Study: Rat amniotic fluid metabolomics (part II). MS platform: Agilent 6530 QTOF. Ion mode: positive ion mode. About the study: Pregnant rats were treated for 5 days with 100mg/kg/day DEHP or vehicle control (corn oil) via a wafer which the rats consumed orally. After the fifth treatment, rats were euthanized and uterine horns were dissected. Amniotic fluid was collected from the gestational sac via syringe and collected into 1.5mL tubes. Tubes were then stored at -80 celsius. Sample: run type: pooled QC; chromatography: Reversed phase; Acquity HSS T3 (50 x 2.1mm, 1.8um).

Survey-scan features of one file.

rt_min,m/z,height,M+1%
24.69,168.982,1.1e4,22
24.69,406.766,5.6e3,41
24.69,826.538,4.6e3,53
24.69,129.979,4.0e3,-
24.69,436.777,3.9e3,63
24.69,405.769,3.0e4,49
24.69,143.959,2.8e4,-
24.69,145.955,1.1e4,11
24.69,780.555,1.0e4,-
24.69,792.051,7.8e3,-
24.69,808.054,4.3e3,-
24.69,492.345,4.0e3,31
24.70,184.986,2.6e4,7
24.70,140.995,8.8e3,-
24.70,811.059,7.9e3,45
24.70,817.057,6.6e3,87
24.70,116.986,6.0e3,-
24.70,141.961,5.1e3,-
24.71,99.970,1.0e4,-
24.71,829.568,5.1e3,88
24.71,830.063,4.9e3,-
24.71,821.064,4.4e3,92
24.71,101.965,4.0e3,-
24.71,504.345,3.9e3,33
24.72,814.570,2.3e4,55
24.72,415.771,1.3e4,49
24.72,809.064,1.1e4,-
24.72,796.057,8.9e3,37
24.72,799.554,8.7e3,88
24.72,790.058,5.8e3,-
24.72,813.594,4.2e3,-
24.73,412.761,1.3e4,50
24.73,787.562,1.2e4,77
24.73,394.749,9.3e3,49
24.73,413.758,6.3e3,40
24.73,852.539,4.8e3,57
24.74,398.288,1.2e4,-
24.74,726.542,7.6e3,47
24.74,782.070,5.5e3,-
24.74,784.058,1.5e4,-
24.74,775.039,5.3e3,-
24.74,793.049,4.7e3,51
24.75,818.603,1.0e4,55
24.75,778.073,6.7e3,-
24.75,844.544,5.6e3,-
24.77,744.589,2.9e4,51
24.83,789.045,7.6e3,107
24.83,771.569,5.6e3,93
24.84,804.564,1.1e4,94
24.84,781.570,8.5e3,-
24.84,339.183,7.2e3,21
24.84,478.331,1.8e4,27
24.84,844.541,7.6e3,53
24.84,391.776,4.1e3,65
24.86,797.067,1.4e4,-
24.86,797.587,1.0e4,-
24.86,791.570,6.7e3,-
24.86,733.620,6.5e3,60
24.86,806.581,6.1e3,57
24.87,817.064,2.1e4,-
24.88,425.769,7.9e3,50
24.88,814.563,7.8e3,57
24.88,752.558,7.1e3,54
24.88,813.576,6.5e3,-
24.88,426.767,4.1e3,54
24.89,834.073,1.3e4,-
24.89,415.762,4.0e3,69
24.89,853.569,1.1e4,105
24.89,400.770,6.0e3,-
24.89,918.553,4.2e3,59
24.90,750.545,7.3e3,-
24.90,758.579,6.9e3,-
24.90,411.295,6.0e3,70
24.90,819.585,5.9e3,-
24.90,756.589,4.7e3,-
24.91,143.959,2.2e4,-
24.91,184.986,2.2e4,7
24.91,798.597,1.6e4,54
24.91,167.013,9.5e3,10
24.91,140.996,7.1e3,-
24.91,403.771,5.1e3,-
24.91,418.777,4.4e3,60
24.91,141.961,4.4e3,-
24.91,800.578,4.2e3,-
24.92,792.574,2.7e4,46
24.92,168.983,9.9e3,20
24.92,820.580,9.9e3,-
24.92,404.780,9.7e3,57
24.92,145.955,8.7e3,-
24.92,99.970,7.7e3,-
24.92,793.063,6.2e3,-
24.92,116.986,5.0e3,-
24.92,801.569,3.9e3,70
24.93,805.580,1.2e4,-
24.93,821.578,9.5e3,69
24.93,745.613,9.0e3,-
24.93,841.571,8.2e3,83
24.93,810.070,6.9e3,-
24.93,504.344,6.5e3,34
24.93,821.068,3.9e3,-
24.94,818.587,1.6e4,-
24.94,894.553,4.5e3,54
24.94,826.558,3.9e3,96
24.94,818.072,2.0e4,29
24.94,809.055,5.0e3,-
24.94,433.764,4.2e3,-
24.95,829.571,2.7e4,109
24.95,839.057,5.5e3,84
24.95,838.568,5.0e3,-
24.98,718.575,8.9e3,47
25.06,744.556,5.7e3,-
25.09,814.563,9.7e3,79
25.09,421.764,7.4e3,53
25.09,414.776,4.2e3,41
25.09,422.765,4.1e3,-
25.09,761.590,3.9e3,-
25.10,817.584,1.5e4,85
25.10,870.555,1.0e4,50
25.10,337.168,7.8e3,19
25.10,817.091,5.7e3,-
25.10,821.617,4.0e3,-
25.11,506.362,1.6e4,34
25.11,424.784,1.3e4,49
25.11,424.304,5.8e3,-
25.11,840.065,4.9e3,-
25.12,830.581,2.0e4,96
25.12,831.603,1.5e4,-
25.12,760.588,8.5e3,-
25.12,832.082,5.6e3,-
25.12,783.597,5.4e3,-
25.12,840.070,5.3e3,-
25.13,833.588,1.2e4,-
25.13,839.592,6.6e3,-
25.13,772.603,5.8e3,-
25.13,834.084,4.6e3,-
25.14,720.591,2.7e4,47
25.14,771.632,7.9e3,-
25.14,810.073,7.6e3,-
25.14,773.067,4.6e3,25
25.14,405.293,4.5e3,23
25.14,855.588,4.0e3,101
25.14,742.573,1.3e4,54
25.14,784.577,8.5e3,-
25.14,379.773,8.3e3,53
25.14,785.067,6.0e3,35
25.14,798.079,4.9e3,-
25.14,855.578,4.4e3,92
25.15,794.603,2.0e4,50
25.15,752.559,5.8e3,-
25.15,804.576,5.4e3,-
25.15,702.544,4.4e3,61
25.16,766.572,2.2e4,50
25.16,391.773,1.3e4,48
25.16,416.780,6.9e3,58
25.16,793.597,5.1e3,-
25.17,816.586,1.3e4,-
25.17,800.073,5.2e3,-
25.17,828.567,4.1e3,51
25.18,819.078,7.4e3,50
25.19,406.777,1.5e4,51
25.19,839.583,3.9e3,-
25.19,406.779,1.5e4,53
25.19,814.609,8.5e3,-
25.19,815.593,4.2e3,-
25.20,417.789,8.4e3,-
25.21,758.579,5.6e3,-
25.21,800.568,5.6e3,67
25.22,399.772,4.7e3,48
25.23,818.600,3.0e4,-
25.23,613.481,1.8e4,45
25.23,140.995,1.7e4,-
25.23,407.759,1.2e4,49
25.23,840.582,1.2e4,54
25.23,842.597,9.9e3,-
25.23,101.965,7.8e3,-
25.23,127.956,5.5e3,-
25.23,876.572,4.8e3,61
25.23,807.597,4.0e3,-
25.24,168.983,2.6e4,19
25.24,776.564,2.2e4,49
25.24,782.580,1.2e4,47
25.24,893.717,9.6e3,69
25.24,780.563,7.2e3,-
25.24,127.981,4.6e3,-
25.24,214.918,4.6e3,-
25.24,846.596,4.5e3,-
25.24,155.004,3.9e3,-
25.24,819.615,2.2e4,63
25.24,563.465,1.5e4,41
25.24,418.298,8.5e3,47
25.24,174.957,5.3e3,-
25.25,141.961,6.7e3,-
25.26,98.962,4.0e3,-
25.27,401.767,4.8e3,46
25.28,392.779,1.9e4,50
25.28,824.605,6.4e3,-
25.29,798.606,1.4e4,-
25.29,799.082,1.1e4,72
25.29,363.183,7.6e3,-
25.29,811.079,4.0e3,-
25.29,896.567,9.8e3,57
25.30,841.072,5.4e3,71
25.31,823.590,7.3e3,92
25.31,434.771,7.1e3,50
25.31,427.781,4.0e3,-
25.34,437.785,1.0e4,63
25.34,844.086,7.2e3,33
25.34,823.080,6.1e3,-
25.34,801.567,1.4e4,100
25.34,822.590,7.2e3,-
25.36,774.543,2.3e4,69
25.36,395.756,2.2e4,47
25.36,816.589,2.1e4,59
25.36,859.600,1.0e4,-
25.36,416.779,8.7e3,60
25.37,805.095,1.0e4,109
25.37,775.064,4.7e3,56
25.38,775.068,5.1e3,52
25.39,685.439,9.8e3,46
25.39,778.589,4.3e3,58
25.40,806.582,6.4e3,52
25.40,830.612,3.9e3,-
25.41,429.789,5.4e3,61
25.41,789.569,4.5e3,71
25.42,821.614,7.8e3,-
25.42,846.599,6.5e3,58
25.43,762.601,3.1e4,50
25.43,770.605,2.6e4,49
25.43,728.559,2.0e4,48
25.43,750.540,1.1e4,47
25.43,383.757,1.0e4,50
25.44,842.601,1.5e4,-
25.44,400.778,1.4e4,55
25.44,404.780,1.0e4,53
25.44,780.566,5.7e3,-
25.44,127.968,5.7e3,-
25.44,639.496,1.7e4,47
25.47,549.487,5.3e3,46
25.47,303.226,4.3e3,46
25.48,822.613,2.4e4,59
25.48,800.605,1.4e4,58
25.48,413.295,1.0e4,-
25.48,893.717,8.5e3,65
25.48,419.783,6.0e3,60
25.48,804.605,5.9e3,-
25.48,169.985,4.1e3,-
25.49,844.614,1.9e4,51
25.49,174.958,4.8e3,-
25.49,818.098,4.5e3,-
25.49,430.795,4.5e3,68
25.50,778.573,7.5e3,55
25.50,408.766,4.6e3,49
25.52,826.592,3.9e3,78
25.54,426.777,1.2e4,50
25.54,754.571,6.0e3,47
25.54,427.774,5.8e3,48
25.54,815.593,8.6e3,79
25.54,880.571,6.4e3,60
25.54,820.089,4.0e3,-
25.55,810.105,1.3e4,-
25.55,869.602,7.1e3,75
25.56,812.091,1.0e4,38
25.56,422.288,5.8e3,52
25.57,804.620,1.4e4,99
25.57,421.290,1.0e4,57
25.57,746.572,4.8e3,35
25.58,815.093,5.1e3,-
25.59,806.105,3.1e4,101
25.60,817.077,6.0e3,-
25.61,339.183,7.9e3,24
25.61,415.784,4.6e3,32
25.61,842.080,4.4e3,89
25.62,772.620,1.9e4,53
25.62,872.572,1.0e4,55
25.62,799.600,5.9e3,84
25.63,506.361,1.9e4,34
25.63,832.594,1.2e4,103
25.63,405.791,7.5e3,59
25.64,860.613,2.4e4,55
25.64,438.793,1.6e4,52
25.64,811.100,1.1e4,-
25.64,841.596,5.2e3,-
25.66,819.112,2.5e4,115
25.66,823.118,4.7e3,-
25.67,844.117,4.9e3,84
25.68,822.118,5.0e3,-
25.68,828.097,3.9e3,112
25.69,864.624,4.8e3,100
25.70,822.633,2.0e4,56
25.70,840.121,4.4e3,72
25.70,434.297,1.9e4,57
25.70,895.619,1.1e4,60
25.70,435.297,1.0e4,53
25.70,864.633,5.0e3,97
25.70,836.116,4.3e3,57
25.71,430.796,7.6e3,61
25.72,906.589,5.1e3,76
25.75,844.618,2.1e4,61
25.75,807.628,1.0e4,-
25.75,721.560,5.9e3,98
25.75,868.609,5.6e3,-
25.76,853.661,3.9e3,54
25.77,821.627,6.5e3,-
25.77,780.557,4.8e3,-
25.77,848.629,4.5e3,-
25.78,689.511,1.1e4,44
25.78,639.558,4.0e3,-
25.79,575.504,1.9e4,40
25.79,316.234,1.4e4,40
25.79,610.541,1.3e4,40
25.79,677.466,6.0e3,50
25.79,631.469,4.5e3,50
25.80,638.571,7.4e3,-
25.80,893.719,7.2e3,-
25.80,624.556,4.6e3,50
25.80,782.572,6.2e3,-
25.82,925.710,1.4e4,61
25.82,907.709,4.1e3,69
25.83,145.955,2.3e4,-
25.84,127.956,7.3e3,-
25.84,127.980,5.5e3,-
25.84,188.918,4.8e3,-
25.85,140.995,1.8e4,-
25.85,795.636,3.0e4,55
25.85,773.653,1.9e4,55
25.85,101.965,8.7e3,-
25.85,413.792,5.6e3,-
25.85,188.978,4.2e3,-
25.86,406.303,1.5e4,46
25.86,933.714,4.3e3,-
25.87,426.794,2.2e4,55
25.87,141.962,7.1e3,-
25.87,809.630,6.9e3,-
25.87,904.603,4.0e3,-
25.88,110.008,5.4e3,-
25.88,894.586,5.0e3,-
25.88,787.656,4.1e3,-
25.90,413.275,7.5e3,-
25.90,142.991,7.3e3,-
25.90,886.626,5.2e3,63
25.93,428.296,4.8e3,58
25.94,419.310,2.2e4,52
25.95,806.645,1.2e4,65
25.95,801.671,5.4e3,-
25.95,878.617,3.9e3,89
25.95,820.619,1.8e4,-
25.95,127.979,5.3e3,-
25.96,870.636,2.2e4,58
25.96,186.981,2.2e4,-
25.96,443.804,5.5e3,63
25.96,418.796,4.9e3,-
25.96,185.107,3.9e3,-
25.97,603.499,1.7e4,39
25.97,174.957,8.7e3,-
25.97,941.719,5.4e3,69
25.97,98.962,4.7e3,-
25.98,943.733,4.6e3,58
25.99,685.554,5.3e3,59
26.00,848.654,1.7e4,51
26.00,158.012,5.6e3,-
26.00,798.637,1.0e4,-
26.00,894.714,4.5e3,-
26.01,951.727,8.7e3,70
26.01,619.529,7.4e3,53
26.02,636.557,2.4e4,43
26.02,637.559,1.1e4,-
26.02,650.573,8.6e3,46
26.02,703.497,8.3e3,47
26.03,601.520,2.5e4,42
26.03,329.243,2.2e4,50
26.03,664.589,1.7e4,-
26.03,825.676,7.0e3,48
26.03,657.486,6.0e3,-
26.03,638.536,4.1e3,-
26.03,675.451,4.1e3,46
26.04,185.111,3.9e3,-
26.05,133.930,5.0e3,-
26.05,413.270,8.6e3,-
26.05,917.719,6.3e3,64
26.06,691.528,9.8e3,47
26.06,905.752,7.9e3,64
26.06,127.965,7.5e3,-
26.06,155.003,5.3e3,-
26.06,730.577,4.7e3,53
26.06,855.739,3.9e3,55
26.07,919.736,2.3e4,64
26.07,167.013,2.2e4,9
26.07,810.625,6.4e3,-
26.07,176.953,6.2e3,-
26.08,99.970,2.2e4,-
26.08,780.574,5.1e3,60
26.08,214.918,4.7e3,-
26.09,870.641,5.9e3,-
26.10,800.672,2.7e4,-
26.10,794.603,8.3e3,-
26.10,846.634,7.7e3,-
26.10,795.624,6.7e3,-
26.10,770.604,5.8e3,57
26.10,847.651,5.6e3,-
26.10,772.620,4.8e3,-
